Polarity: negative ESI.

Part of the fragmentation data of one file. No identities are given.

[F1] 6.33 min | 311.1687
    183.0122:39
    311.1690:100

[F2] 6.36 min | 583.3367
    61.9885:100
    202.0788:6
    583.3369:52

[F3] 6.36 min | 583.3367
    61.9885:100
    202.0788:5
    506.3260:5
    583.3372:66

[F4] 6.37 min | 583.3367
    61.9884:100
    506.3250:4
    583.3365:68

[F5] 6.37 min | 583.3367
    61.9884:100
    202.0788:4
    506.3249:4
    583.3368:56

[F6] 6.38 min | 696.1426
    696.1426:100

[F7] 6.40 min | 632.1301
    115.0037:13
    145.9631:21
    146.9659:10
    196.9761:13
    202.0788:100
    203.0821:17
    478.2939:44
    479.2973:11
    566.3466:51
    567.3499:15
    583.3367:9
    597.3049:65
    598.3083:21
    632.1302:17

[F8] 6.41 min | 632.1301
    202.0788:100
    632.1298:91

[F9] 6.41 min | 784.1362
    115.0037:11
    145.9631:19
    196.9761:11
    202.0788:100
    203.0821:17
    311.1687:29
    478.2939:39
    566.3465:28
    597.3048:18
    632.1302:18
    716.5238:25
    717.5272:11
    776.5450:18
    784.1362:18

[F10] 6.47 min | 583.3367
    566.3466:100
    567.3500:31
    568.3525:6
    583.3367:18

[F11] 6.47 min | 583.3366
    61.9884:100
    583.3366:64

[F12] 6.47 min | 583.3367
    61.9884:100
    583.3364:54

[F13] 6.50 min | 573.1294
    573.1294:100

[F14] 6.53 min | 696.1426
    696.1426:100

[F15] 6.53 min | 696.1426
    202.0788:56
    696.1425:100

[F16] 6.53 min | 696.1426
    696.1431:100

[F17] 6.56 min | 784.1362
    784.1354:100

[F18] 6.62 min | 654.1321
    654.1337:100

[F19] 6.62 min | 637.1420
    491.1050:31
    637.1436:100

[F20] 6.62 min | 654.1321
    202.0788:74
    654.1324:100

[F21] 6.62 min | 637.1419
    202.0788:24
    491.1053:34
    637.1432:100

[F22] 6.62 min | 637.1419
    637.0279:62
    637.1437:100

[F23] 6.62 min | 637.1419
    637.0295:100

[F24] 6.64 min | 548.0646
    61.9884:100
    202.0788:6
    485.0685:6
    548.0648:7

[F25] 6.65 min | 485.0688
    202.0788:8
    230.9782:12
    240.9990:12
    248.9884:8
    289.0002:10
    309.0063:16
    327.0170:8
    367.0281:18
    387.0344:100
    469.0378:7
    485.0687:30

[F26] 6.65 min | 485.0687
    202.0788:8
    240.9986:8
    248.9883:9
    309.0063:12
    327.0168:10
    367.0279:17
    387.0342:100
    485.0684:35

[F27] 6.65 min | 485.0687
    96.9926:16
    202.0788:21
    230.9781:37
    240.9993:21
    248.9886:37
    309.0069:19
    327.0172:19
    367.0280:32
    387.0344:100

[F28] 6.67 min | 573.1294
    202.0788:60
    573.1289:100

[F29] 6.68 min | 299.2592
    202.0788:3
    299.2595:100

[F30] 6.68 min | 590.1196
    299.2592:97
    300.2626:19
    590.1196:100

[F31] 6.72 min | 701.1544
    535.1111:30
    555.1171:22
    701.1541:100

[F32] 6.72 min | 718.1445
    717.5303:47
    718.1447:100

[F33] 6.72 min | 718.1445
    717.5292:100
    718.1446:87

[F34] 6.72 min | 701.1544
    535.1113:27
    555.1176:21
    701.1542:100

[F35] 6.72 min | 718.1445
    202.0788:18
    253.2173:10
    255.2329:38
    256.2364:29
    281.2486:100
    282.2520:89
    283.2552:8
    718.1479:7

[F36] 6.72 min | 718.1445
    202.0788:19
    253.2169:10
    255.2331:37
    256.2364:29
    281.2487:100
    282.2520:87
    283.2559:8
    718.1460:30

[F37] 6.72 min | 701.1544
    202.0788:100
    535.1113:100

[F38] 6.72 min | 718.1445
    253.2174:64
    255.2330:66
    281.2486:100
    282.2520:90

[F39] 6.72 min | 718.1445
    202.0788:92
    253.2175:92
    281.2487:100
    282.2524:90

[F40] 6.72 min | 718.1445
    78.9590:24
    202.0788:23
    255.2329:40
    256.2363:31
    281.2487:100
    282.2521:88

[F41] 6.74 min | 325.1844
    183.0121:65
    325.1844:100

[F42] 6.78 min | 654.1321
    202.0788:100
    654.1329:98

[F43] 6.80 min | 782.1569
    199.1702:74
    241.0118:73
    283.2640:100

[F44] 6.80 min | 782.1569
    199.1704:34
    241.0117:34
    283.2643:42
    782.1606:100

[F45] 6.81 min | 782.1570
    202.0788:34
    782.1572:100

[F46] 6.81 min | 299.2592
    202.0788:5
    299.2594:100

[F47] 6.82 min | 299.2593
    299.2593:100

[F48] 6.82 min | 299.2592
    202.0788:6
    299.2597:100

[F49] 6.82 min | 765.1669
    579.1176:24
    599.1245:29
    765.1667:100

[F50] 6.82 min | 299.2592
    202.0788:13
    299.2594:100

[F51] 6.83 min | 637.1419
    202.0788:29
    617.1348:8
    637.1424:100

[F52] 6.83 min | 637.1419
    202.0788:28
    637.1428:100

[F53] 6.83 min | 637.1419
    637.0279:33
    637.1434:100

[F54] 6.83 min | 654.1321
    202.0788:100
    654.1328:72

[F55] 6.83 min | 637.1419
    202.0788:25
    637.1429:100

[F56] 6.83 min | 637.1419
    637.0278:61
    637.1437:100

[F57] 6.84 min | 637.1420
    637.1420:100

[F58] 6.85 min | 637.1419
    202.0788:100

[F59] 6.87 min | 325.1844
    202.0788:4
    325.1844:100

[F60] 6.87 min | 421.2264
    80.9652:55
    202.0788:5
    421.2267:100

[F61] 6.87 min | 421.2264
    80.9652:61
    421.2266:100

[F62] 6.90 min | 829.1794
    96.9601:27
    643.1299:24
    829.1789:100

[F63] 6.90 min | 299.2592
    202.0788:4
    299.2592:100

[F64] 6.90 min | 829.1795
    643.1299:100

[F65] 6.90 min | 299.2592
    299.2592:100

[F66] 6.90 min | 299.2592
    202.0788:10
    299.2594:100

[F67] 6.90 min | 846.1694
    88.9881:40
    846.1693:100

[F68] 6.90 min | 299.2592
    202.0788:5
    299.2591:100

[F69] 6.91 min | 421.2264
    80.9652:100
    202.0788:6
    421.2265:40

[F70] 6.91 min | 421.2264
    80.9652:100
    202.0788:12
    421.2265:41

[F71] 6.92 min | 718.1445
    78.9590:24
    202.0788:20
    255.2329:40
    256.2364:30
    281.2486:100
    282.2521:89

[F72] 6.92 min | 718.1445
    78.9590:25
    202.0788:30
    255.2326:41
    256.2363:34
    281.2484:100
    282.2519:87

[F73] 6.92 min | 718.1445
    78.9590:25
    202.0788:47
    255.2329:40
    256.2362:30
    281.2486:100
    282.2519:90

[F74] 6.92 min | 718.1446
    202.0788:49
    718.1439:100

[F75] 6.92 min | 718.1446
    202.0788:46
    718.1446:100

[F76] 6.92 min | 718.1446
    717.5295:100

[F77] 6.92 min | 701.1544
    202.0788:23
    555.1168:9
    701.1544:100

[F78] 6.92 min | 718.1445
    202.0788:37
    253.2169:8
    254.2204:7
    255.2329:36
    256.2363:26
    281.2487:100
    282.2521:88
    283.2563:10
    718.1453:40

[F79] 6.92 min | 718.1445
    140.0118:6
    202.0788:16
    253.2174:10
    254.2209:7
    255.2331:38
    256.2367:28
    281.2488:100
    282.2522:88
    283.2558:9

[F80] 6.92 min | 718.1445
    202.0788:27
    253.2178:9
    254.2207:7
    255.2328:38
    256.2363:29
    281.2485:100
    282.2519:89
    283.2555:9
    718.1458:30

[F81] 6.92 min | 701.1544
    77.9070:5
    202.0788:15
    535.1111:6
    555.1187:9
    681.1480:5
    701.1542:100

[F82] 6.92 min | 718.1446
    78.9590:25
    202.0788:71
    253.2169:34
    255.2327:53
    256.2362:33
    281.2481:100
    282.2518:83

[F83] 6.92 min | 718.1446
    202.0788:100
    253.2172:41
    255.2332:52
    256.2369:35
    281.2489:98
    282.2520:76

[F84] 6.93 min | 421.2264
    80.9652:56
    202.0788:4
    421.2264:100

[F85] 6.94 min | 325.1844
    202.0788:2
    325.1847:100

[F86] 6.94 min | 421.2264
    421.2265:100

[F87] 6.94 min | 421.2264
    80.9652:59
    202.0788:5
    421.2267:100

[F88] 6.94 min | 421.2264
    80.9652:57
    421.2266:100

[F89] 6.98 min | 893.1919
    707.1426:100

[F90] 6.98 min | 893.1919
    707.1423:21
    893.1911:100

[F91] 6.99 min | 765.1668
    85.0197:5
    202.0788:11
    579.1171:8
    599.1243:12
    619.1305:10
    745.1570:6
    765.1666:100
